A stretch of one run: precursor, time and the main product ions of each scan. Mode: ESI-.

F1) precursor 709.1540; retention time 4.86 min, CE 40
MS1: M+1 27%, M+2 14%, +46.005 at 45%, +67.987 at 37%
109.118/161|158.005/156|213.250/136|215.176/1000|215.203/585|301.011/311|
340.939/172|428.914/160|601.004/131

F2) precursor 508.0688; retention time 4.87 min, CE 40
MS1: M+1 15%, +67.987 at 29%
59.013/240|86.977/221|113.024/353|122.024/410|213.784/281|249.065/969|
289.861/249|298.188/243|300.996/789|372.098/1000|394.078/323|427.878/243|
440.084/411

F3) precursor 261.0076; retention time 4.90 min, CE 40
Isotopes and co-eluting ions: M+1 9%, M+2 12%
71.050/38|72.992/67|79.957/76|93.034/85|119.049/238|135.044/209|
146.083/47|150.015/38|163.039/233|181.050/633|199.009/116|215.004/61|
261.007/1000

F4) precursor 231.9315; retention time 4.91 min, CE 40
72.008/76|99.925/23|103.055/21|147.044/349|164.049/32|164.071/1000|
187.942/38|215.173/32|215.200/43

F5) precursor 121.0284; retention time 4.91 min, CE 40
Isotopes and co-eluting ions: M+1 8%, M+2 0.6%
63.078/62|70.085/60|80.074/73|121.028/1000

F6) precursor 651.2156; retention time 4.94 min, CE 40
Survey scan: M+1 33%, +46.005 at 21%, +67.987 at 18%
83.881/292|134.038/438|144.925/315|159.068/341|190.028/358|214.777/330|
271.309/303|289.222/344|300.968/734|301.009/1000|365.398/330|519.717/305|
524.265/324|651.220/779

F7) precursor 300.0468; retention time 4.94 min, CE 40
92.049/1000|99.924/79|106.041/95|112.985/90|136.039/727|138.057/194|
147.044/328|148.039/441|163.063/228|164.071/867|231.934/99|232.058/533|
253.971/94|258.093/85

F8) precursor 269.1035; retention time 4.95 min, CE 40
96.959/125|116.995/256|122.037/191|144.057/160|144.990/114|151.077/235|
159.082/220|164.998/317|177.092/676|195.104/360|208.987/103|269.107/1000

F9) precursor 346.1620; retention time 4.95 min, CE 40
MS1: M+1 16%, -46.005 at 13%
55.069/83|78.958/163|128.036/275|145.063/157|182.813/82|199.074/112|
215.882/303|215.908/680|245.736/99|278.056/107|282.926/97|300.981/259|
320.744/112|346.161/1000

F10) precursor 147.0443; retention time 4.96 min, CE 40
62.447/533|62.450/519|78.049/476|106.572/465|118.966/1000

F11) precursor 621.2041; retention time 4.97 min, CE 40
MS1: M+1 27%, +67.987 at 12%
70.072/284|134.037/947|160.017/499|175.041/814|193.051/842|235.979/331|
300.970/366|301.003/565|451.431/381|586.123/342|621.211/1000

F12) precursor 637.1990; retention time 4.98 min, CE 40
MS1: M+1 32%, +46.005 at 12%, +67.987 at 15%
161.025/1000|197.103/315|301.007/987|524.997/352|559.572/372

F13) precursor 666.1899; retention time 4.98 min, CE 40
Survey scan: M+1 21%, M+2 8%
65.955/81|118.961/77|125.943/78|134.024/1000|162.021/223|301.002/189|
418.338/88

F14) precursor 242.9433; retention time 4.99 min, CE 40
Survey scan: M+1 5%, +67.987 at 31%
118.965/127|128.996/93|146.960/688|166.992/21|174.955/1000|178.994/20|
197.047/21|199.002/43

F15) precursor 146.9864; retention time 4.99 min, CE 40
62.385/628|66.936/392|68.243/456|71.111/522|83.218/392|98.772/370|
102.211/468|118.966/1000

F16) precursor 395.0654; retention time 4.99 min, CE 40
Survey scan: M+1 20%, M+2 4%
79.957/32|80.965/21|95.952/30|96.959/940|138.971/38|191.083/25|
241.002/145|300.999/36|395.065/1000

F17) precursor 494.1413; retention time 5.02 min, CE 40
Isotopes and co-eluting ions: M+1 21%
59.013/51|96.959/38|139.004/56|149.047/36|151.062/32|217.226/81|
217.253/156|278.104/145|295.085/73|300.989/65|322.092/342|362.131/76|
433.132/85|451.135/1000

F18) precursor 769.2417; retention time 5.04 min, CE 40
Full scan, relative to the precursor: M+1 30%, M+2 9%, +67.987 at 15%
93.101/869|114.970/682|141.027/640|282.760/659|300.992/1000|360.913/824|
625.213/871|703.422/725

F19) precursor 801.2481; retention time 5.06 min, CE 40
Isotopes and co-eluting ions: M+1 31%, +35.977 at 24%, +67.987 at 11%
175.041/121|190.047/65|213.963/108|213.988/1000|237.065/63|294.741/74|
300.969/132|301.008/143|333.061/70|456.091/70|460.359/76|470.491/76|
547.750/69

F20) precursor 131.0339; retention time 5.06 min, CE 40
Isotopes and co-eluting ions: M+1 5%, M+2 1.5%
62.443/1000|62.619/561|63.567/499|70.437/497|87.764/442|102.400/486|
108.019/508

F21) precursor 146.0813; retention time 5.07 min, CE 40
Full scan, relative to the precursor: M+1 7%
53.563/571|60.237/417|62.503/703|62.506/1000|77.494/472|83.235/487|
95.092/469|98.112/526|100.603/471|100.659/462

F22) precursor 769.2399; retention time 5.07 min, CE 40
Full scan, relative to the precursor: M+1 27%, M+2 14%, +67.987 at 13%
62.966/410|92.955/482|93.885/474|188.023/385|267.869/421|300.991/1000|
373.202/431|452.658/449|470.733/475|536.661/501|706.996/537

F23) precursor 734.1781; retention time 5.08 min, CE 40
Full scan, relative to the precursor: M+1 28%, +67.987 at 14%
144.839/222|218.166/603|218.188/846|218.209/406|233.852/247|300.959/471|
301.006/1000

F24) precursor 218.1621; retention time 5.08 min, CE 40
71.013/89|71.049/140|88.039/1000|99.044/44|116.070/26|146.081/616

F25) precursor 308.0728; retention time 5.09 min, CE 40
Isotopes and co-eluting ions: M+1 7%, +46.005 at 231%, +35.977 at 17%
71.049/59|114.020/43|138.016/842|146.083/107|166.014/89|182.079/138|
192.066/112|208.060/55|240.085/1000|242.063/61|262.071/39|264.038/37|
301.001/130|308.071/240

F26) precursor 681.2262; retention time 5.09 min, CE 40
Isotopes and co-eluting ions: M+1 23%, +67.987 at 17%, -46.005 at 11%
61.987/203|132.905/217|149.024/281|151.062/261|160.017/252|190.028/415|
192.220/221|205.052/423|223.063/475|300.972/1000|301.016/497|571.883/220|
681.233/521

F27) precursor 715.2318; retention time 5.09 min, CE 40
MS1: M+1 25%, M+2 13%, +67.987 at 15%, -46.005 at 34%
122.849/105|216.223/1000|238.060/110|300.973/181|513.240/117

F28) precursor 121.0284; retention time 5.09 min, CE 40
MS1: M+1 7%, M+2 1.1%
53.425/63|59.842/60|62.381/76|101.535/64|101.792/59|115.941/59|
121.028/1000

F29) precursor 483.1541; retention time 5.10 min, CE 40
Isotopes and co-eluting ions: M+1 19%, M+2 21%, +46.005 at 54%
59.013/55|65.924/48|89.025/38|96.953/80|96.959/437|213.870/49|
213.904/707|231.280/50|300.983/173|425.081/77|453.146/100|483.153/1000

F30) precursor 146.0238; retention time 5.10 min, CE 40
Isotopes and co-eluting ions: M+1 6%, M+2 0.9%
64.168/955|69.192/825|72.545/1000|87.766/930

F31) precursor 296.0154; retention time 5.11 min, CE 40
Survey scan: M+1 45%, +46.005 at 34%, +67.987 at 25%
118.029/94|144.046/24|146.024/1000|180.068/33|210.017/278|228.028/191|
228.146/27|252.028/28|254.004/112|296.015/140

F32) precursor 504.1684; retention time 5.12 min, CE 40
59.013/43|71.013/34|89.023/39|101.023/32|108.044/109|118.029/30|
134.024/1000|162.019/267|179.056/31|180.029/23|180.066/120

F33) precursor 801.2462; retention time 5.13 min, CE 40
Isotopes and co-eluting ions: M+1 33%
134.038/132|160.017/189|175.041/166|217.113/1000|301.006/219|640.649/126|
710.881/157

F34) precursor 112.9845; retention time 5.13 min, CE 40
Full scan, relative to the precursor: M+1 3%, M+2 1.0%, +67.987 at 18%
62.414/1000|82.589/443|109.138/497

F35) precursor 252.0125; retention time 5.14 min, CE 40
79.957/65|96.959/1000|112.040/31|153.019/200|159.975/441|168.042/213|
183.068/65|184.063/98|206.046/88|241.003/356

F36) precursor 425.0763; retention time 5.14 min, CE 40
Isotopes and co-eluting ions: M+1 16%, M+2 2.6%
79.956/61|95.951/51|96.959/968|138.970/52|225.007/26|241.002/162|
300.989/29|425.076/1000

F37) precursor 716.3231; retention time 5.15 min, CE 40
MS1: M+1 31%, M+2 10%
158.049/71|214.108/1000|214.133/119|222.161/74|300.980/273|669.522/67

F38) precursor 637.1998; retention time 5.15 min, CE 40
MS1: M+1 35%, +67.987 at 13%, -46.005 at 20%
68.067/65|126.965/69|200.978/78|214.059/1000|277.181/75|300.990/333

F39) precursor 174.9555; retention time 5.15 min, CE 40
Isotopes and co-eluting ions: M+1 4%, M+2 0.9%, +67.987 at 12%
118.965/292|146.960/1000|160.976/28|174.955/162

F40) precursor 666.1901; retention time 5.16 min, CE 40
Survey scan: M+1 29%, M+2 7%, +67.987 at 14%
50.041/54|59.013/73|61.060/57|67.901/71|80.963/52|108.046/95|
113.024/143|118.030/71|134.024/1000|161.046/110|162.018/308|238.055/56|
301.004/113|666.199/95

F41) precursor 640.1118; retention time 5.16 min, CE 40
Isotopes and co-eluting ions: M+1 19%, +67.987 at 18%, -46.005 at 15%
126.896/311|134.025/674|300.993/1000|438.442/301|526.121/519

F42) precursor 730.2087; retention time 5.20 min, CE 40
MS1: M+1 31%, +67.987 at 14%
134.024/1000|216.224/999|216.250/270|276.244/130|300.974/151|301.006/219|
444.055/136|526.125/461

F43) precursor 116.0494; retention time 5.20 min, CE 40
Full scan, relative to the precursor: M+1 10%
61.997/64|71.209/58|71.337/64|72.498/60|116.049/1000

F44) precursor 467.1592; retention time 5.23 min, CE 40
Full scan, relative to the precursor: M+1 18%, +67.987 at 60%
51.906/38|59.013/58|71.013/35|96.959/706|113.024/34|130.066/48|
213.915/364|225.064/100|241.039/29|263.012/28|272.047/23|288.262/24|
300.985/84|467.161/1000

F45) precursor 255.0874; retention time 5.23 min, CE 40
59.013/386|92.995/78|104.995/190|142.992/248|152.012/70|165.056/72|
165.093/69|167.034/165|170.987/646|187.109/103|190.994/215|195.068/69|
237.078/100|255.087/1000

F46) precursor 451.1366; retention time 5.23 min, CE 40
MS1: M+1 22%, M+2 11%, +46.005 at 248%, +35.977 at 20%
129.057/26|130.065/272|135.044/38|157.076/28|161.024/56|217.245/29|
225.027/24|225.039/27|225.064/1000|451.142/336

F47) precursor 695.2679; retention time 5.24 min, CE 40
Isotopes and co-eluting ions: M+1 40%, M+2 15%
63.096/62|74.023/56|84.923/56|112.880/54|116.049/298|142.067/106|
159.094/59|203.082/1000|217.895/354|300.974/87|301.007/70|411.030/65|
469.103/103|497.915/59

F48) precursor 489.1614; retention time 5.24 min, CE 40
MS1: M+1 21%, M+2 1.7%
59.013/59|71.013/40|89.023/30|101.023/28|149.023/110|164.047/119|
175.003/160|175.039/31|190.026/460|193.050/27|205.050/546|223.061/237|
300.979/28|489.162/1000

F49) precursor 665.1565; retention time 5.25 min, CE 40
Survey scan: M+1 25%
69.896/154|174.114/152|220.999/546|289.057/174|300.964/207|300.999/206|
433.659/154|439.085/1000|461.095/365|611.667/164

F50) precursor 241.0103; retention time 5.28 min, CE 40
68.994/292|104.996/125|116.995/316|130.992/448|137.001/488|154.992/585|
157.008/547|177.018/166|192.990/189|196.984/1000|201.000/160|211.061/190|
220.987/538|221.007/174

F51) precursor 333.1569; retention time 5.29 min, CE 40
59.013/117|116.049/77|130.065/308|149.025/59|164.049/66|173.972/93|
179.071/96|213.035/149|214.166/262|222.080/61|265.076/65|287.035/1000|
303.114/73|333.160/433

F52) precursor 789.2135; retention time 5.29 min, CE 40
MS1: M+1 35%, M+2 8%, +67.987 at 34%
191.218/281|301.001/827|310.302/335|334.135/311|563.150/1000

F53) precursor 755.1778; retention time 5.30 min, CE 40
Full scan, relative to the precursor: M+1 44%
218.768/312|233.767/293|300.988/1000|425.093/484|545.138/762|563.150/411|
620.583/346

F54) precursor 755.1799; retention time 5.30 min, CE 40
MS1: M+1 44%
84.015/100|119.919/98|213.841/1000|213.868/738|300.973/288|301.014/157|
425.093/179|545.136/161|608.037/114

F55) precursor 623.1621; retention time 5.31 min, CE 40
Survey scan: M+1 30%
269.046/88|284.037/44|297.041/121|298.048/234|300.985/27|311.061/42|
312.031/98|312.067/45|313.076/38|325.041/40|327.051/185|341.067/337|
371.084/56|623.162/1000

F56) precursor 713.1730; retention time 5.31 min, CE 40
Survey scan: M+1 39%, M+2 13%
210.801/155|278.167/159|300.992/1000|335.058/178|425.088/750|443.535/162|
545.131/965|654.124/149|710.499/348

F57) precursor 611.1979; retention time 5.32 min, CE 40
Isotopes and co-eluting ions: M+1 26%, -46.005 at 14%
149.025/606|164.048/422|175.005/390|177.018/992|190.026/819|192.045/514|
205.051/984|221.084/239|223.062/783|265.076/709|300.994/1000|325.097/435|
593.198/684|611.206/505

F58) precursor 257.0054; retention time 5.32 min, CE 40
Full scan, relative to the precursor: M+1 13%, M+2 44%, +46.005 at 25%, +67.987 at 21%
90.999/209|92.995/289|102.999/261|104.994/226|111.005/239|125.001/230|
128.996/368|132.990/308|152.996/492|173.003/386|193.009/576|213.016/266|
217.054/202|257.006/1000

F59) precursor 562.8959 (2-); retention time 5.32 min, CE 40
213.482/75|296.069/89|297.077/391|323.056/97|325.072/211|337.072/83|
353.067/1000|365.067/163|383.077/842|395.077/84|413.087/119|425.088/110|
443.099/248|473.110/203

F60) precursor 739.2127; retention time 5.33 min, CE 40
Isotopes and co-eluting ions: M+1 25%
52.045/79|215.803/1000|220.847/94|227.860/96|283.064/193|300.993/266|
311.060/336|341.070/135|425.093/255|431.104/360|545.136/169

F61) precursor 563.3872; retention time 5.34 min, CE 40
117.034/96|217.275/130|296.070/93|297.077/441|323.057/91|325.072/195|
337.073/80|353.067/1000|365.064/140|383.077/701|413.087/92|425.089/80|
443.099/201|473.109/185

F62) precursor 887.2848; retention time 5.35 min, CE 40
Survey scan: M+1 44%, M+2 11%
149.025/569|164.048/327|175.005/318|190.029/1000|205.053/829|223.063/318|
268.082/297|300.974/416|301.008/426

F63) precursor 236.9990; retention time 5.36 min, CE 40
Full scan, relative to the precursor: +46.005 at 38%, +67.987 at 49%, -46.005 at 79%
92.995/103|104.995/261|128.997/105|132.990/541|142.993/85|152.996/1000|
170.986/137|173.002/474|176.999/97|188.999/114|197.006/96|214.212/453|
216.994/227|237.002/496

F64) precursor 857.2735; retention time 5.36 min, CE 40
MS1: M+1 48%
149.011/61|149.025/241|164.049/121|175.004/145|190.026/335|205.052/300|
214.152/1000|223.062/141|300.992/308|366.374/66

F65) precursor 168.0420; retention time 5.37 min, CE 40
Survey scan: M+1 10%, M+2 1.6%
110.000/129|125.023/76|137.995/139|153.018/1000|168.042/49

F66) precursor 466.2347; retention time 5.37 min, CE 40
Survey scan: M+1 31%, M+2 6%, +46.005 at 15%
96.960/90|119.050/71|134.036/404|135.044/161|145.029/151|149.060/238|
164.036/68|214.044/136|214.080/42|300.990/65|304.171/93|305.179/48|
316.167/221|466.241/1000

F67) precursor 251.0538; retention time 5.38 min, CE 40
116.995/149|147.005/225|152.998/57|153.018/1000|163.042/66|166.994/60|
167.012/94|168.042/957|182.989/164|183.066/586|210.984/214|214.016/205|
230.987/250|231.010/67

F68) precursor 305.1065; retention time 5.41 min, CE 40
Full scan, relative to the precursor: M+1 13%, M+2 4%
96.959/1000|305.107/703

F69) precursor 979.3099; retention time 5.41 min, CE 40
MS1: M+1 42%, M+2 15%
109.990/100|149.026/120|164.049/116|175.005/160|190.029/380|205.053/321|
215.154/202|215.180/1000|223.064/146|300.971/215|301.011/216|386.149/99|
844.318/114

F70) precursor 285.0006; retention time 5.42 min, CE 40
116.995/426|128.996/405|132.990/593|137.001/530|152.996/433|154.993/371|
160.987/375|180.993/952|201.000/631|214.112/1000|216.989/517|244.988/456|
264.997/404|285.004/976

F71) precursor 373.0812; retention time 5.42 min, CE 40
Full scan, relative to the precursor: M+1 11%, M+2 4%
59.013/49|71.013/32|89.024/27|96.959/680|101.023/31|113.023/31|
131.070/107|147.046/24|241.003/102|259.013/352|293.124/132|305.106/197|
329.140/50|373.081/1000

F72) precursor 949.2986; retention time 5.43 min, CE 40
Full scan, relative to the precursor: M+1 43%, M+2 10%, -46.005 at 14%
149.025/396|184.869/252|190.028/498|205.052/333|265.076/286|278.170/224|
301.006/1000

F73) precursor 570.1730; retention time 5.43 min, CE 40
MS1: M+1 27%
108.045/335|120.046/194|138.055/1000|160.042/260|168.067/133|182.048/127|
190.052/156|192.066/655|300.980/138|355.095/390|387.121/646|494.167/210|
538.157/270|570.173/760

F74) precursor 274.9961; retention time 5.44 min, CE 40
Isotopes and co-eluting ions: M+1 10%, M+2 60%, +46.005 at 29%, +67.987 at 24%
92.996/527|128.996/1000|142.994/433|147.007/532|166.995/433|170.989/766|
190.997/470|206.990/422|211.000/580|214.998/443|219.746/597|231.007/616|
255.012/429|274.998/994

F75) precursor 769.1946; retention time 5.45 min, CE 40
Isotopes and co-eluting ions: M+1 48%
62.048/76|68.060/86|217.013/787|284.032/538|293.228/102|293.266/104|
299.056/1000|300.994/238|335.059/137|366.330/99|425.089/555|529.950/117|
545.131/690|635.733/96

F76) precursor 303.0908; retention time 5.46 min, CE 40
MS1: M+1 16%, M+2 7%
96.959/1000|303.091/595

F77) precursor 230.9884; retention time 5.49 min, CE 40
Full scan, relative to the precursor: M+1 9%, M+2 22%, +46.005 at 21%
94.993/26|116.995/241|128.996/26|144.990/65|147.005/35|154.992/82|
163.002/26|166.994/33|171.008/25|182.987/303|190.996/63|210.984/167|
211.003/75|230.988/1000

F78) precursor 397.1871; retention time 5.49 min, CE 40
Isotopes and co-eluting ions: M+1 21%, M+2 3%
87.044/21|113.060/39|137.096/20|257.155/57|261.113/59|273.186/64|
275.166/16|291.197/17|309.208/25|335.187/277|353.197/35|361.171/16|
379.177/96|397.187/1000

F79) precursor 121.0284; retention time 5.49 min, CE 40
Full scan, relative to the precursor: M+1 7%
50.158/43|51.513/38|52.255/38|53.815/40|56.481/36|62.409/85|
64.285/38|66.638/50|80.372/55|91.174/41|101.360/38|121.028/1000

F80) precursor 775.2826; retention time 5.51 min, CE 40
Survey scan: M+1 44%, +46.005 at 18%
91.913/125|165.056/155|195.068/149|300.982/1000|301.024/138|322.701/118|
441.483/120|592.503/146|685.411/140|710.269/339

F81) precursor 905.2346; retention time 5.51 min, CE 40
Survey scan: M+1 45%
82.924/328|121.030/319|123.009/402|124.016/704|125.025/496|149.996/913|
168.007/1000|190.028/558|232.975/370|301.000/756

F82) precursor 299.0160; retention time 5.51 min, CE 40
116.994/496|128.995/468|147.006/532|151.018/695|154.995/491|166.994/581|
175.001/1000|194.989/820|195.009/880|197.003/652|214.996/800|215.016/629|
269.046/490|284.037/722

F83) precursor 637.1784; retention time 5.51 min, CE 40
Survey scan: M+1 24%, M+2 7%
243.032/26|271.026/76|285.044/22|299.020/181|300.976/81|301.017/32|
313.040/30|314.043/179|329.026/36|329.067/1000|637.179/75

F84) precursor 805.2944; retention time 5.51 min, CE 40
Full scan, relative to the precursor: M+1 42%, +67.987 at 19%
165.020/191|180.045/173|181.052/279|195.068/242|225.080/224|300.963/385|
301.006/1000|344.399/155|417.161/193

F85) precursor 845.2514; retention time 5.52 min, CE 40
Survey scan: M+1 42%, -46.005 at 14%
66.045/130|149.024/271|164.048/162|175.004/331|176.012/189|190.027/993|
205.053/573|223.063/178|247.999/163|262.274/140|300.997/1000|466.492/153|
709.620/296

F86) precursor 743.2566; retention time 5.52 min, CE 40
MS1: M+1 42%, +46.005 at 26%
146.038/500|149.025/268|150.032/363|164.050/552|165.057/267|175.005/250|
190.030/678|193.053/260|205.053/740|223.065/330|300.983/1000|367.110/748|
457.159/225|563.184/264

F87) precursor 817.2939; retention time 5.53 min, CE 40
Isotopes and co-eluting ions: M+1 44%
150.033/177|195.069/125|217.168/1000|236.033/111|272.089/115|283.293/106|
300.992/290|304.241/104|397.740/109

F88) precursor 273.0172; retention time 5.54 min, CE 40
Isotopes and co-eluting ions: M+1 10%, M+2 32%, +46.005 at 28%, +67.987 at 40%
92.995/648|116.996/271|128.995/444|142.992/320|149.001/560|169.008/1000|
189.014/430|204.993/313|208.984/502|212.998/327|216.037/308|232.987/582|
233.009/303|252.994/302

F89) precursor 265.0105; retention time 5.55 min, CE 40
128.995/124|156.992/98|176.996/209|178.992/190|184.987/124|197.005/92|
204.991/291|213.945/287|216.989/362|221.081/108|224.997/229|244.986/243|
245.007/238|265.014/1000

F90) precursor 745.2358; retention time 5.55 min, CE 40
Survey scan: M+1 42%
81.091/174|150.033/156|160.054/335|197.046/309|216.787/1000|216.812/397|
300.984/307|341.094/693|359.152/329|380.247/182|669.747/173

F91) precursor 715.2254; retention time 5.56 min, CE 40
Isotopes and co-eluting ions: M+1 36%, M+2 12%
149.025/78|159.046/109|160.053/155|167.036/222|175.077/227|197.046/139|
214.205/1000|300.984/288|311.081/302|329.145/92|341.087/378|359.153/77|
608.964/77|671.242/125

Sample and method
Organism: Triticum aestivum
Mass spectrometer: Thermo Q Exactive HF-X Orbitrap
This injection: extract: 80% methanol; strain: Zhoumai 22; material: grain; method: negative polarity, C18; sample source: wheat grains; cultivar: ZM22
Project: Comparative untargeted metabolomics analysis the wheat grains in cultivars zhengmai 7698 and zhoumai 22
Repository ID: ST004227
